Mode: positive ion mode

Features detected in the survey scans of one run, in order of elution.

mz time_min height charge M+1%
113.966 2.75 4.4e1 - -
173.128 2.75 4.3e1 - -
251.066 2.75 2.5e1 - -
229.116 2.77 3.4e1 - -
141.959 2.77 3.1e1 - -
260.162 2.78 6.6e1 - -
159.030 2.78 6.3e1 - -
243.136 2.78 3.6e1 - -
516.227 2.78 2.8e1 - -
159.030 2.85 5.4e1 - -
132.100 2.86 4.1e1 - -
143.118 2.87 2.1e1 - -
363.165 2.91 9.6e1 - -
231.170 2.91 7.7e1 - -
360.216 2.91 5.1e1 - -
235.149 2.91 3.7e1 - -
186.955 2.93 2.4e1 - -
243.133 2.93 8.6e1 - -
335.115 2.93 5.8e1 - -
513.086 2.93 2.8e1 - -
261.147 2.93 2.4e1 - -
332.214 2.95 3.6e1 - -
128.952 2.96 3.5e1 - -
113.964 2.98 5.3e1 - -
158.960 2.99 7.3e1 - -
111.022 3.01 2.1e1 - -
146.061 3.02 2.8e1 - -
206.045 3.06 3.3e1 - -
231.169 3.09 9.9e1 - -
259.044 3.09 4.5e1 - -
230.162 3.09 2.1e1 - -
450.149 3.09 2.1e1 - -
434.165 3.10 2.1e1 - -
757.182 3.10 4.3e1 1 57
128.952 3.12 3.8e1 - -
379.132 3.12 3.4e1 - -
141.962 3.12 3.4e1 - -
265.154 3.13 6.7e1 - -
157.085 3.13 2.5e1 - -
700.153 3.15 6.3e1 - -
223.106 3.19 3.8e1 - -
141.958 3.20 3.1e1 - -
146.059 3.21 4.9e1 - -
420.138 3.22 3.1e1 - -
443.032 3.22 2.8e1 - -
249.074 3.23 5.3e1 - -
406.132 3.23 5.2e1 - -
442.023 3.23 2.8e1 - -
177.057 3.24 2.3e1 - -
237.122 3.25 7.0e1 - -
743.204 3.25 4.0e1 - -
130.967 3.26 4.5e1 - -
494.167 3.30 3.5e1 - -
186.960 3.30 2.2e1 - -
338.084 3.31 8.3e1 - -
359.232 3.31 7.8e1 - -
420.137 3.31 4.5e1 - -
374.229 3.31 4.3e1 - -
295.123 3.32 2.6e1 - -
441.097 3.32 7.2e1 - -
171.065 3.32 4.5e1 - -
277.117 3.32 3.3e1 - -
265.156 3.34 4.4e1 - -
649.277 3.34 2.1e1 - -
757.222 3.35 6.7e1 - -
730.162 3.37 6.9e1 - -
581.148 3.37 8.5e1 - -
141.961 3.37 4.0e1 - -
600.166 3.37 3.5e1 - -
158.962 3.38 7.3e1 - -
347.133 3.38 6.5e1 - -
524.739 3.38 5.5e1 - -
190.051 3.38 4.9e1 - -
114.091 3.38 2.7e1 - -
111.021 3.38 2.3e1 - -
599.159 3.40 8.3e1 - -
743.206 3.40 3.2e1 - -
551.918 3.41 8.0e1 3 95
147.045 3.42 3.1e1 - -
303.143 3.45 8.0e1 - -
321.155 3.45 5.0e1 1 32
141.959 3.46 2.8e1 - -
279.135 3.49 4.5e1 - -
130.966 3.49 3.6e1 - -
374.229 3.50 3.8e1 - -
436.169 3.53 3.8e1 - -
111.018 3.54 2.3e1 - -
334.033 3.55 4.9e1 - -
381.116 3.55 3.8e1 - -
743.201 3.56 9.4e1 1 31
457.108 3.56 5.2e1 - -
594.804 3.56 4.6e1 - -
117.089 3.56 4.5e1 - -
127.074 3.56 4.3e1 - -
163.098 3.56 3.4e1 - -
379.065 3.56 2.5e1 - -
162.022 3.56 2.2e1 - -
279.137 3.57 7.7e1 - -
128.952 3.57 4.4e1 - -
377.176 3.58 4.1e1 1 38
